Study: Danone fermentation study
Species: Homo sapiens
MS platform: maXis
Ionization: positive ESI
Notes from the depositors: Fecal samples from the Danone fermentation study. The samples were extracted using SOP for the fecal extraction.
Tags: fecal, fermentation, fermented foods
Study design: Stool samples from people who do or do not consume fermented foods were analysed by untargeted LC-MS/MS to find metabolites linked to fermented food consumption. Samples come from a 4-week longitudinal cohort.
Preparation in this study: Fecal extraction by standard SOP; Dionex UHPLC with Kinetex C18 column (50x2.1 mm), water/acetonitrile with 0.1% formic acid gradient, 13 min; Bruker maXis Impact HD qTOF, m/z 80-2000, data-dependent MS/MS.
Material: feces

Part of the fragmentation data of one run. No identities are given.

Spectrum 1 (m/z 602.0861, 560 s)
strong (>30%): 599.4778 599.4312 563.3802 554.3704 506.3433 505.3412 447.2928 438.2867 409.2681 389.2534 380.2420 371.2407 365.1390 320.2021 319.1868 267.1826 248.1627 247.8339 233.1771 228.8175 186.1250 185.1172 117.0901 99.0791 81.0290
medium (5-30%): 496.3297 429.2791 390.2482 331.2314 331.2036 317.1795 287.1939 273.1849 244.1691 215.1426 157.1048

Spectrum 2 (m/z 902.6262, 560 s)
strong (>30%): 902.6257
medium (5-30%): 900.6477 900.1467
weak (<5%): 899.6456 899.1318 898.6651 892.6359 892.1381 891.6456 854.5851 853.5867 796.5518 795.5399 738.4996 737.4933 680.4661 679.4587 622.4252 621.4199 564.3782 563.3751 506.3390 505.3375 447.2933 389.2532 331.2060 302.2075 273.1865 244.1670 233.1747 215.1479 186.1239 175.1323 157.1205 117.0906 99.0782

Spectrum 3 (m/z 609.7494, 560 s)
strong (>30%): 609.7468
medium (5-30%): 247.8314 117.0911
weak (<5%): 563.3768 554.3704 505.3352 496.3407 447.2948 438.2971 429.2839 389.2518 313.2020 302.2036 286.8666 273.1861 267.1794 233.1673 228.8152 186.1276 157.1046 87.0442 81.0324

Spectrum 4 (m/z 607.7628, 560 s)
strong (>30%): 605.4794 605.4393 605.3977 604.4206 603.0906 563.3874 545.3661 505.3346 487.3260 447.2960 445.2764 438.2820 409.2658 389.2551 387.2343 371.2410 331.2135 305.8701 267.1773 247.8336 215.1452 186.1213 175.1373 157.1016 117.0906 81.0302
medium (5-30%): 467.3048 306.1970 99.0781

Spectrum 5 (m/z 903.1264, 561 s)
strong (>30%): 903.1266
medium (5-30%): 901.1498 900.6496 900.1477
weak (<5%): 899.6393 899.1483 892.6415 891.6336 854.5859 853.5818 796.5447 795.5463 738.5070 737.5018 680.4610 679.4605 622.4236 621.4191 564.3870 563.3779 506.3407 505.3376 448.3016 447.2946 389.2495 331.2199 313.1977 302.2071 273.1882 233.1780 186.1248 175.1333 157.1229 117.0905 99.0802 87.0440

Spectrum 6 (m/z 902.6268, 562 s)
strong (>30%): 902.6279
medium (5-30%): 900.6514 900.1490
weak (<5%): 899.6406 899.1376 898.6703 892.1374 891.6375 853.5868 796.5471 795.5463 738.5083 737.5035 680.4694 679.4597 621.4208 564.3783 563.3765 505.3363 447.2929 429.2859 389.2542 331.2243 302.2086 273.1885 233.1740 215.1465 186.1250 175.1334 117.0905 115.0746 99.0810

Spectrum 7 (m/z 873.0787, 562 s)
strong (>30%): 873.0800
medium (5-30%): 871.1039 870.6053 870.1023 850.0736 849.5780 87.0438
weak (<5%): 871.2026 869.7211 869.6173 851.0905 850.5879 821.0297 820.5439 641.9421 591.3687 589.3434 525.3647 475.2884 417.2498 316.1987 287.6927 287.1855 273.1878 261.1734 255.1561 233.1743 229.1455 203.1317 200.1240 175.1360 159.1342 157.1258 145.0887 117.0931 81.0309

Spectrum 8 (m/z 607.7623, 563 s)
strong (>30%): 605.4304 564.3862 563.3729 561.3633 554.8751 554.3698 516.8483 505.3369 496.3276 467.3182 447.2905 445.2772 438.2905 429.2876 409.2675 389.2535 380.2437 363.9159 325.2211 305.8742 267.1733 248.1648 247.8293 244.1665 228.8170 215.1450 186.1218 175.1324 157.1043 117.0914 101.0951 99.0798 81.0311

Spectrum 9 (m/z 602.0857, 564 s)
strong (>30%): 599.3951 563.3771 505.3387 467.3116 447.2907 409.2677 389.2542 302.2110 273.1892 267.1768 248.1674 247.8313 215.1465 186.1258 175.1331 157.1032 117.0919 108.0868 81.0308
medium (5-30%): 506.3358 438.2896 429.2813 380.7469 380.2425 351.2220 331.2177 325.2199 322.2091 306.2107 255.1526 244.1679 233.1727 228.8185 115.0755 101.0960 99.0802

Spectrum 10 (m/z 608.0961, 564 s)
strong (>30%): 603.4116 563.3741 545.3656 505.3315 496.3234 467.3156 448.2966 447.2916 438.2897 409.7706 409.2657 389.2451 331.2066 325.2226 306.2118 305.8799 302.2155 273.1866 271.1531 267.1799 247.8265 244.1662 233.1765 215.1475 175.1309 157.1213 157.1029 118.0930 117.0916 99.0800 81.0289

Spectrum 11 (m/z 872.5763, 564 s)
strong (>30%): 872.5798 870.6035 870.1033
medium (5-30%): 850.0776 849.5728 117.0904 87.0428
weak (<5%): 869.6115 869.1341 853.5875 850.5832 820.5500 796.5442 649.4116 583.8954 533.3384 533.2498 525.3595 497.8326 475.2947 467.8060 447.2999 417.2555 365.1292 337.1028 325.2188 258.1588 233.1769 229.1428 215.1425 207.1237 203.1244 200.1256 175.1356 115.0797 99.0804

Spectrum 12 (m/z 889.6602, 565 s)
strong (>30%): 888.1065 887.6017 795.5462 737.5040 679.4619 621.4144 563.3782 505.3370 447.2974 389.2572 331.2284 302.2087 273.1877 244.1677 233.1737 215.1450 186.1245 175.1329 157.1234 117.0907 115.0747 101.0957 99.0793 87.0436
medium (5-30%): 853.5894 796.5529 738.5017 448.2974 360.2521 331.7325 313.1964 302.7134 291.2176 206.1407 159.1401 81.0301

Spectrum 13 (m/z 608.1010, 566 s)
strong (>30%): 605.4133 563.3856 505.3326 467.3176 447.2940 438.2852 389.2556 331.2087 313.1971 302.2108 286.8588 273.1889 267.1762 247.8305 233.1773 215.1489 213.1064 175.1305 117.0902 87.0422 81.0336
medium (5-30%): 604.4045 487.8351 408.2636 351.2251 302.7085 229.1521 186.1209

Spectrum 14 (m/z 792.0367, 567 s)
strong (>30%): 792.0342
medium (5-30%): 790.0583 789.5601 789.0470 788.5317 769.0319 768.5244 445.2377 429.2855 227.1995 215.1663 177.1192 175.1327 157.1216 99.0808 87.0420
weak (<5%): 790.0005 780.5525 776.5219 770.9966 769.5605 747.4949 739.5079 679.4860 409.7988 371.2522 322.2469 293.2057 264.1830 235.1636 233.1745 200.1417 175.1145 159.1371 117.0896 101.0697

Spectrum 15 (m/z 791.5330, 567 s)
strong (>30%): 791.5283 789.5583
medium (5-30%): 789.0513 788.5628 787.5748 747.4781 337.1073 322.2253 232.2116 227.2021 117.0927 87.0435
weak (<5%): 789.8099 789.1727 788.6378 788.0250 768.5200 748.4890 740.5083 677.4807 626.3138 603.3915 445.2394 369.2396 264.1546 262.1900 235.1688 235.1275 215.1526 203.1287 125.0910 123.1226 101.0729 99.0753

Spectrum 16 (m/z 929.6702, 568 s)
strong (>30%): 929.6688 389.2508
medium (5-30%): 927.6559 927.1831 926.7077 926.6532 925.6280 911.6234 853.5999 845.5883 844.0184 795.5401 740.5091 737.5073 736.4926 680.4629 679.4628 621.4160 589.4492 564.3872 563.3655 545.3680 506.3405 505.3405 447.2959 365.1532 291.2155 273.1806 262.1967 215.1630 175.1331 157.1227 135.1011 117.0904 101.0719 99.0789

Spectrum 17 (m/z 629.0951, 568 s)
strong (>30%): 629.0964
medium (5-30%): 627.4896 627.4560 626.7828 626.5129 626.4276 563.3777 466.8003 325.2108 302.2131 291.2204 247.1587 244.1687 190.9053 186.1264 178.9380 175.1453 99.0790 81.0321
weak (<5%): 621.4236 564.3891 447.2789 388.7684 345.8593 330.9405 329.2027 317.1656 312.2957 273.1964

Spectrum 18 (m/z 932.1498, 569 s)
strong (>30%): 932.1465
medium (5-30%): 930.6428 930.1718 929.6698 929.1684
weak (<5%): 928.6596 928.1703 921.1832 912.6265 911.6168 880.9370 867.7715 855.5988 854.5841 853.6097 841.5770 795.5506 738.4993 737.4955 679.4621 621.4194 564.3801 563.3780 505.3337 447.2902 389.2350 291.2165 244.1671 233.1754 214.1375 206.1411 186.1252 175.1346 117.0899 115.0744 96.9425

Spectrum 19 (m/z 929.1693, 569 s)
strong (>30%): 929.1669 679.4582 117.0901
medium (5-30%): 927.6537 927.1988 926.7115 925.6239 912.6097 911.6170 853.6040 844.5763 844.0627 843.5535 796.5362 795.5428 737.4955 622.4172 621.4269 564.3783 563.3781 505.3371 447.2902 445.2846 389.2547 387.2402 360.2541 273.1883 233.1661 186.1245 175.1323 157.1097 115.0745 99.0794 87.0433

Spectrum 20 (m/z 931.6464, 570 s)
strong (>30%): 931.6456
medium (5-30%): 929.6704 929.1674
weak (<5%): 928.6594 928.1509 927.6612 921.1531 920.6602 912.6111 880.2784 854.6020 853.5933 844.5856 795.5408 738.5170 737.5075 680.4650 679.4569 622.4214 621.4103 563.3782 505.3389 448.2953 447.2928 389.2476 360.7598 331.2287 313.1981 302.2098 244.1587 233.1750 175.1324 157.1232 117.0911 99.0823 87.0410

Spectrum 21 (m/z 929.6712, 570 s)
strong (>30%): 929.6734
medium (5-30%): 928.1556 927.6875 927.1936 926.6744 920.6493 911.6180 853.5870 796.5455 795.5430 738.4904 737.5037 735.4944 679.4582 621.4275 619.4089 563.3805 505.3376 447.2966 445.2700 389.2523 387.2353 273.1869 233.1754 175.1333 157.1215 117.0912 115.0751 101.0945 99.0792 81.0318
weak (<5%): 912.6580 622.4396 506.3338 371.2427 331.2330

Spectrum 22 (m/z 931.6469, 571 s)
strong (>30%): 931.6465
medium (5-30%): 929.6696 929.1711
weak (<5%): 929.5664 928.6609 928.1576 927.6961 927.1977 921.6602 911.6328 854.5904 853.5847 796.5361 795.5427 738.4960 737.5010 680.4587 679.4603 621.4189 564.3872 563.3793 505.3411 447.2932 445.2836 389.2533 360.2544 302.2083 273.1894 255.1571 233.1743 175.1332 157.1220 117.0910 115.0761 101.0954 99.0800

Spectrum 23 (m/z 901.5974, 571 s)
strong (>30%): 901.5996 899.6277
medium (5-30%): 899.1190 879.0955 878.5995 87.0428
weak (<5%): 899.9525 899.7471 897.6762 897.6290 881.5726 880.1039 879.5974 850.0835 849.5788 823.5436 795.5480 765.5008 679.4561 591.3731 505.3299 487.3180 417.2541 399.2414 371.2344 313.2005 287.1838 258.1681 233.1772 229.1479 203.1380 200.1223 198.1231 117.0899 99.0795 88.0478

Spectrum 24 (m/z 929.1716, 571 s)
strong (>30%): 929.1686
medium (5-30%): 927.1990 926.6927 921.1631 912.6306 911.6328 854.6010 853.5827 795.5447 738.5071 737.5004 735.4832 680.4596 679.4554 621.4200 564.3804 563.3754 506.3429 505.3372 503.3169 448.2941 447.2896 389.2509 331.2227 233.1764 186.1258 175.1374 157.1238 117.0926 115.0735 101.0949 99.0796 87.0436
weak (<5%): 488.3196 329.1912 81.0319

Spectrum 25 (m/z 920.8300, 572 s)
strong (>30%): 917.8037 917.3030 916.7978 737.6486 679.5930 621.5405 505.4355 302.2651 273.2384 244.2151 233.2197 215.1865 186.1589 175.1662 157.1521 117.1133 115.0984 99.0986 87.0591
medium (5-30%): 918.3027 854.7543 853.7517 795.7005 563.4858 447.3778 389.3290 360.3189 331.7931 331.2934 302.7705 291.2737 273.7420 206.1813 176.1700 159.1679 101.1147

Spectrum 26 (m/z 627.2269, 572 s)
strong (>30%): 625.6183 622.5416 621.8812 621.5417 563.4858 505.4348 503.4135 467.8985 467.4042 447.3797 438.3743 409.3519 389.3262 380.3200 325.2762 317.2303 313.2606 305.9352 302.2636 267.2271 233.2205 215.1864 197.1548 186.1619 175.1681 117.1138 81.0470

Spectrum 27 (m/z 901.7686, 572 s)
strong (>30%): 901.7718
medium (5-30%): 899.7958 899.2928 879.7697 879.2638 878.7662 87.0604
weak (<5%): 899.7000 899.4599 899.1164 898.8333 880.2803 856.2667 850.2343 849.7202 841.7312 679.5875 649.5219 603.5185 588.6770 533.4266 475.3784 467.4000 417.3289 341.2623 258.2154 255.2055 244.2087 203.1670 175.1666 159.1685 145.1136 117.1112 115.0965 99.0997 81.0455

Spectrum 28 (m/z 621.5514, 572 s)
strong (>30%): 619.5676 619.4808 619.1992 505.4311 447.3755 438.3763 409.8470 409.3439 389.3300 273.2366 248.2139 247.8809 244.2090 233.2230 215.1804 175.1696 157.1498 157.1372 117.1134 115.0995 99.0976 81.0460
medium (5-30%): 618.8661 618.5204 563.4951 467.4027 445.3615 438.8781 380.3159 342.2837 331.2718 325.2856 302.2617 227.8557 214.1773 197.1507

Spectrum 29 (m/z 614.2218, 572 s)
strong (>30%): 447.3824 233.2192 215.1906 117.1129 115.0976 108.1063 99.0974
medium (5-30%): 612.0566 612.0164 611.5766 611.5036 610.8922 603.5212 561.4803 505.4256 485.4318 445.3626 329.2750 327.2578 291.2686 273.2365 264.7354 262.2514 244.2130 235.2027 195.8479 195.1851 186.1535 177.1474 175.1632 166.1568 158.1602 157.1533 157.1329 87.0597 81.0436

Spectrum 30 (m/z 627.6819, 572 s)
strong (>30%): 625.7399 622.0067 621.6606 563.5909 505.5295 447.4714 438.4572 409.4232 389.4048 325.3454 302.3258 286.9705 273.2900 267.2776 247.9247 244.2570 233.2644 215.2299 186.1956 175.1996 117.1349 99.1185 81.0603
medium (5-30%): 627.6871 467.4924 438.9555 371.3853 344.7007 331.3348 313.3180 306.3237 305.9890 248.2582 228.9082 157.1826 157.1617

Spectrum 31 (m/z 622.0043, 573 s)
strong (>30%): 619.6772 619.6097 603.6334 563.5883 506.5303 505.5242 467.9934 467.4848 466.4826 447.4616 438.9586 438.4572 389.3975 313.3213 302.3242 273.2904 267.2796 244.2590 215.2291 186.1956 175.1992 157.1830 157.1618 117.1350 115.1185 99.1178 81.0618
medium (5-30%): 619.3214 561.5723 555.0822 554.5815 496.5174 380.3883 331.3336 305.9881 101.1329

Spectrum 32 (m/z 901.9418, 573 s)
strong (>30%): 901.9431 899.9683
medium (5-30%): 899.4647 879.9402 879.4407 878.9278 87.0777
weak (<5%): 899.8618 899.2776 899.1819 899.0142 898.9528 897.9786 853.9055 849.8904 841.8964 795.8439 765.7768 707.7297 559.7388 487.5078 447.4670 417.3905 399.3885 359.3412 342.3310 337.2313 331.3643 291.3318 261.2687 258.2625 203.2087 200.2016 175.1977 159.2016 101.1346

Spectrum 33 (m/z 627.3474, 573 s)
strong (>30%): 625.7369 621.6595 563.5916 505.5265 496.5242 467.4859 447.4678 389.4009 351.3586 325.6767 325.3457 317.2923 306.3224 305.9889 302.3242 286.9701 273.2897 267.2808 247.9248 244.2627 233.2628 215.2302 186.1956 175.2009 157.1819 117.1351 101.1343 99.1173 81.0623
medium (5-30%): 438.4590 313.3172 248.2579 228.9071

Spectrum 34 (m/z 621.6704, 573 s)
strong (>30%): 619.9783 619.6690 619.6007 619.3262 618.9812 563.5931 505.5239 497.0188 496.5144 467.4877 447.4637 438.4449 409.4209 389.4020 380.3904 342.3476 331.3556 302.3212 267.2754 248.2570 247.9223 244.2586 233.2631 228.9057 215.2266 186.1972 175.2015 157.1822 157.1632 117.1352 99.1182 81.0616
medium (5-30%): 467.9913 390.4024 273.2942 108.1266

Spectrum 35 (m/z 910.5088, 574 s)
strong (>30%): 291.3286 262.2952 233.2625 175.1989 157.1826 117.1349 115.1199 99.1186 87.0769
medium (5-30%): 907.9632 906.9852 863.9090 679.7223 599.6592 563.5764 407.4587 387.4384 378.4217 367.4077 358.4037 349.3943 320.3565 309.3393 291.8303 287.7921 273.3031 262.7971 233.7667 204.2385 200.1964 166.1925 159.1999 137.1571 116.1251 108.1263 101.1352

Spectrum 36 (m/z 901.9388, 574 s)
strong (>30%): 901.9407
medium (5-30%): 899.9629 899.4607 879.9274 879.4241 878.9378 87.0782
weak (<5%): 900.2827 899.8655 899.6049 899.2748 899.0062 898.5000 897.9825 880.4360 850.4033 849.9048 842.2229 835.8973 820.8665 820.7793 765.7979 591.5974 563.6151 559.7360 533.5293 447.4645 417.4048 415.3936 287.2971 258.2617 229.2286 203.1989 200.1971 159.1970 117.1363

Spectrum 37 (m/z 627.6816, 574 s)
strong (>30%): 627.6876 625.7386 621.6578 563.5906 505.5262 496.5213 467.9882 467.4880 447.4645 438.4541 409.9259 389.4002 380.3862 325.6830 325.3416 313.3195 306.3241 305.9875 302.8288 302.3207 273.2906 267.2796 247.9250 244.2614 233.2616 228.9046 215.2271 186.1953 175.2011 157.1825 117.1355 101.1337 99.1186 87.0775 81.0605

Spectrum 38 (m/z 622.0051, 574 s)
strong (>30%): 619.6682 619.6428 619.6016 619.3162 618.9866 563.5934 554.5863 505.5273 496.5211 467.4900 447.4642 445.4425 438.9571 438.4557 409.9301 409.4229 389.3997 380.3893 371.3835 331.3403 313.3180 302.3263 273.2950 267.2818 248.2612 247.9255 244.2616 233.2650 215.2271 186.1946 175.2003 117.1352 99.1175 87.0766 81.0623
medium (5-30%): 506.5324

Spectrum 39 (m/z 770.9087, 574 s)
strong (>30%): 753.8987 752.8882 591.7737 590.7758 572.7615
medium (5-30%): 768.8961 767.7981 754.9244 748.8792 608.7958 592.7819 590.7071 574.7703 573.7518 572.6654 560.7533 487.4883 429.9577 331.3508 260.2899 254.2854 213.0871 200.1998 181.0520 135.1694 117.1335 99.1172 87.0741
weak (<5%): 767.4518 716.1139 669.8383 590.6171 163.2087

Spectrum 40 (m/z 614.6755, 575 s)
strong (>30%): 613.1558 505.5329 447.4666 291.3223 233.2619 215.2315 195.8820 195.2250 186.1972 175.2027 166.1894 157.1811 137.1588 117.1356 115.1218 108.1277 99.1182 87.0774 81.0610
medium (5-30%): 612.6235 612.1238 611.6407 563.5923 503.5091 389.3956 365.2754 331.3322 329.3407 273.7930 244.2618 224.2529 214.2223 206.2173 177.1935 101.1353 81.1008
